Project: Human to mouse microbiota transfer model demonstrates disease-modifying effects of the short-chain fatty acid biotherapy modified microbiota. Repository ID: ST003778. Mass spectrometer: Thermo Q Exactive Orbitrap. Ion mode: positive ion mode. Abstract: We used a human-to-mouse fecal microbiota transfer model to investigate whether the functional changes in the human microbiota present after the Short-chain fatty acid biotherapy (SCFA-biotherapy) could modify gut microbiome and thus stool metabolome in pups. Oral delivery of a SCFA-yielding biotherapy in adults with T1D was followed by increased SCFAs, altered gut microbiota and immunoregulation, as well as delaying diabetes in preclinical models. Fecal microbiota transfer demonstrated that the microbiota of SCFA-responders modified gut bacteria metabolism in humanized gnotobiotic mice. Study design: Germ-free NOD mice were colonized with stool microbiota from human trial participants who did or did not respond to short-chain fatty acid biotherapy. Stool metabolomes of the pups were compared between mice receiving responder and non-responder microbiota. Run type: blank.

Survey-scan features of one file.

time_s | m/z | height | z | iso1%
827 | 105.074 | 9.3e4 | - | -
827 | 250.190 | 8.7e4 | - | -
828 | 194.104 | 1.7e5 | - | -
828 | 398.842 | 1.2e5 | - | -
828 | 293.161 | 1.1e5 | - | -
828 | 713.824 | 1.0e5 | - | -
828 | 146.075 | 9.6e4 | - | -
828 | 413.862 | 8.8e4 | - | -
829 | 100.076 | 3.3e5 | - | -
829 | 355.189 | 1.4e5 | - | -
829 | 398.230 | 1.4e5 | - | -
829 | 365.207 | 1.1e5 | - | -
829 | 462.351 | 1.1e5 | - | -
829 | 235.689 | 1.1e5 | - | -
829 | 640.833 | 1.1e5 | - | -
829 | 332.870 | 1.0e5 | - | -
829 | 169.048 | 1.0e5 | - | -
829 | 336.229 | 9.4e4 | - | -
829 | 148.040 | 8.8e4 | - | -
830 | 464.335 | 1.2e5 | - | -
830 | 295.171 | 1.1e5 | - | -
830 | 261.122 | 9.5e4 | - | -
830 | 211.145 | 9.5e4 | - | -
830 | 236.151 | 8.9e4 | - | -
831 | 212.057 | 1.9e5 | - | -
831 | 340.328 | 1.6e5 | - | -
831 | 340.180 | 1.4e5 | - | -
831 | 226.131 | 1.4e5 | - | -
831 | 129.066 | 1.2e5 | - | -
831 | 151.030 | 1.1e5 | - | -
831 | 379.238 | 1.0e5 | - | -
831 | 679.452 | 9.6e4 | - | -
832 | 131.095 | 1.7e5 | - | -
832 | 152.033 | 1.2e5 | - | -
832 | 130.081 | 1.0e5 | - | -
832 | 188.092 | 1.0e5 | - | -
833 | 464.848 | 1.8e5 | - | -
833 | 137.060 | 1.1e5 | - | -
833 | 297.145 | 1.0e5 | - | -
833 | 102.034 | 8.7e4 | - | -
834 | 340.304 | 2.6e5 | 2 | 53
834 | 179.107 | 1.2e5 | - | -
834 | 652.760 | 1.0e5 | - | -
834 | 172.170 | 8.6e4 | - | -
835 | 464.844 | 1.8e5 | - | -
835 | 100.040 | 1.2e5 | - | -
835 | 630.774 | 1.0e5 | - | -
836 | 343.155 | 1.2e5 | - | -
836 | 317.173 | 9.7e4 | - | -
836 | 210.137 | 9.1e4 | - | -
836 | 212.123 | 1.6e5 | - | -
836 | 265.239 | 1.1e5 | - | -
836 | 240.144 | 1.1e5 | - | -
836 | 158.118 | 1.0e5 | - | -
836 | 113.071 | 9.0e4 | - | -
837 | 129.114 | 1.4e5 | - | -
837 | 128.944 | 1.3e5 | - | -
839 | 215.095 | 2.2e5 | - | -
839 | 114.055 | 1.5e5 | - | -
839 | 265.177 | 9.0e4 | - | -
839 | 130.134 | 8.8e4 | - | -
839 | 143.155 | 8.5e4 | - | -
839 | 242.223 | 8.5e4 | - | -
840 | 480.822 | 1.6e5 | - | -
840 | 185.129 | 9.5e4 | - | -
840 | 304.249 | 9.1e4 | - | -
840 | 769.811 | 8.9e4 | - | -
840 | 106.087 | 8.6e4 | - | -
841 | 212.064 | 2.7e5 | - | -
842 | 564.833 | 1.3e5 | - | -
842 | 362.744 | 1.1e5 | - | -
842 | 166.108 | 1.1e5 | - | -
842 | 146.093 | 8.8e4 | - | -
842 | 342.139 | 8.7e4 | - | -
843 | 308.135 | 1.0e5 | - | -
843 | 129.103 | 9.9e4 | - | -
843 | 297.201 | 8.8e4 | - | -
844 | 205.069 | 3.0e5 | - | -
844 | 453.278 | 1.5e5 | - | -
844 | 732.798 | 9.6e4 | - | -
844 | 212.034 | 9.3e4 | - | -
845 | 157.170 | 3.9e5 | - | -
845 | 138.106 | 1.5e5 | - | -
845 | 86.097 | 1.1e5 | - | -
845 | 104.107 | 1.1e5 | - | -
845 | 608.796 | 1.0e5 | - | -
845 | 186.913 | 8.9e4 | - | -
845 | 360.183 | 8.7e4 | - | -
846 | 212.131 | 2.9e5 | - | -
846 | 103.123 | 1.5e5 | - | -
846 | 319.162 | 1.1e5 | - | -
846 | 652.760 | 1.0e5 | - | -
847 | 292.909 | 3.2e5 | - | -
847 | 352.877 | 1.4e5 | - | -
847 | 198.077 | 1.2e5 | - | -
847 | 343.155 | 9.9e4 | - | -
847 | 314.208 | 9.4e4 | - | -
847 | 710.816 | 8.8e4 | - | -
848 | 340.193 | 2.0e5 | - | -
848 | 414.851 | 1.5e5 | - | -
848 | 285.743 | 1.1e5 | - | -
848 | 774.788 | 9.4e4 | - | -
848 | 118.050 | 9.4e4 | - | -
848 | 480.853 | 8.8e4 | - | -
848 | 115.123 | 8.6e4 | - | -
849 | 462.351 | 1.5e5 | - | -
849 | 218.103 | 1.0e5 | - | -
850 | 317.173 | 1.3e5 | - | -
850 | 482.818 | 1.1e5 | - | -
850 | 273.201 | 9.0e4 | - | -
851 | 640.832 | 8.6e4 | - | -
852 | 161.103 | 3.4e5 | - | -
852 | 148.108 | 1.9e5 | - | -
852 | 398.873 | 1.0e5 | - | -
852 | 307.214 | 8.8e4 | - | -
852 | 365.206 | 8.8e4 | - | -
853 | 288.177 | 4.5e5 | - | -
853 | 546.796 | 1.8e5 | - | -
853 | 120.066 | 1.7e5 | - | -
853 | 396.868 | 1.0e5 | - | -
853 | 157.098 | 9.0e4 | - | -
854 | 308.886 | 3.4e5 | - | -
854 | 379.238 | 1.3e5 | - | -
854 | 508.847 | 1.1e5 | - | -
854 | 542.854 | 1.0e5 | - | -
854 | 148.061 | 9.4e4 | - | -
855 | 244.202 | 3.0e5 | - | -
855 | 336.229 | 1.1e5 | - | -
856 | 212.079 | 2.5e5 | - | -
856 | 440.830 | 2.3e5 | - | -
856 | 228.088 | 1.0e5 | - | -
856 | 222.124 | 1.0e5 | - | -
857 | 226.937 | 2.9e5 | - | -
857 | 252.917 | 1.3e5 | - | -
857 | 105.074 | 9.3e4 | - | -
857 | 308.135 | 9.0e4 | - | -
857 | 278.124 | 8.9e4 | - | -
857 | 196.182 | 1.8e5 | - | -
857 | 340.328 | 1.8e5 | - | -
857 | 148.090 | 1.2e5 | - | -
857 | 319.162 | 1.1e5 | - | -
857 | 184.061 | 9.9e4 | - | -
857 | 138.055 | 9.4e4 | - | -
858 | 452.357 | 1.1e5 | - | -
859 | 158.082 | 1.6e5 | - | -
859 | 134.082 | 1.6e5 | - | -
859 | 343.154 | 1.0e5 | - | -
859 | 125.072 | 1.0e5 | - | -
859 | 246.098 | 9.5e4 | - | -
859 | 236.114 | 8.6e4 | - | -
859 | 113.335 | 8.6e4 | - | -
860 | 277.732 | 1.5e5 | - | -
860 | 358.880 | 1.5e5 | - | -
860 | 418.849 | 1.2e5 | - | -
860 | 106.087 | 1.1e5 | - | -
860 | 111.056 | 9.5e4 | - | -
860 | 227.199 | 9.1e4 | - | -
861 | 334.866 | 2.3e5 | - | -
862 | 89.071 | 3.5e5 | - | -
862 | 212.113 | 2.7e5 | - | -
862 | 343.308 | 2.4e5 | - | -
862 | 453.410 | 1.4e5 | - | -
862 | 204.089 | 1.1e5 | - | -
862 | 173.081 | 9.7e4 | - | -
862 | 193.135 | 8.5e4 | - | -
863 | 340.304 | 3.1e5 | 2 | 43
863 | 212.063 | 2.3e5 | - | -
863 | 630.774 | 1.4e5 | - | -
863 | 372.250 | 1.3e5 | - | -
863 | 149.118 | 1.3e5 | - | -
864 | 212.058 | 2.6e5 | - | -
864 | 212.140 | 1.6e5 | - | -
864 | 153.078 | 9.7e4 | - | -
864 | 308.135 | 8.5e4 | - | -
865 | 374.858 | 3.5e5 | - | -
865 | 250.190 | 9.3e4 | - | -
865 | 256.166 | 8.8e4 | - | -
865 | 348.258 | 8.6e4 | - | -
866 | 220.021 | 1.5e5 | - | -
866 | 129.055 | 1.3e5 | - | -
866 | 176.092 | 1.0e5 | - | -
866 | 365.206 | 9.4e4 | - | -
866 | 179.107 | 8.8e4 | - | -
867 | 212.123 | 1.8e5 | - | -
867 | 340.316 | 1.6e5 | - | -
868 | 100.112 | 1.8e5 | - | -
868 | 342.266 | 1.6e5 | - | -
868 | 213.179 | 1.2e5 | - | -
868 | 228.124 | 1.1e5 | - | -
868 | 275.209 | 1.0e5 | - | -
868 | 679.572 | 1.0e5 | - | -
869 | 302.566 | 1.4e5 | - | -
869 | 114.067 | 1.2e5 | - | -
869 | 110.060 | 1.1e5 | - | -
869 | 170.129 | 8.7e4 | - | -
870 | 147.058 | 1.8e5 | - | -
870 | 398.230 | 1.2e5 | - | -
870 | 166.108 | 1.1e5 | - | -
870 | 325.985 | 1.0e5 | - | -
870 | 280.165 | 8.9e4 | - | -
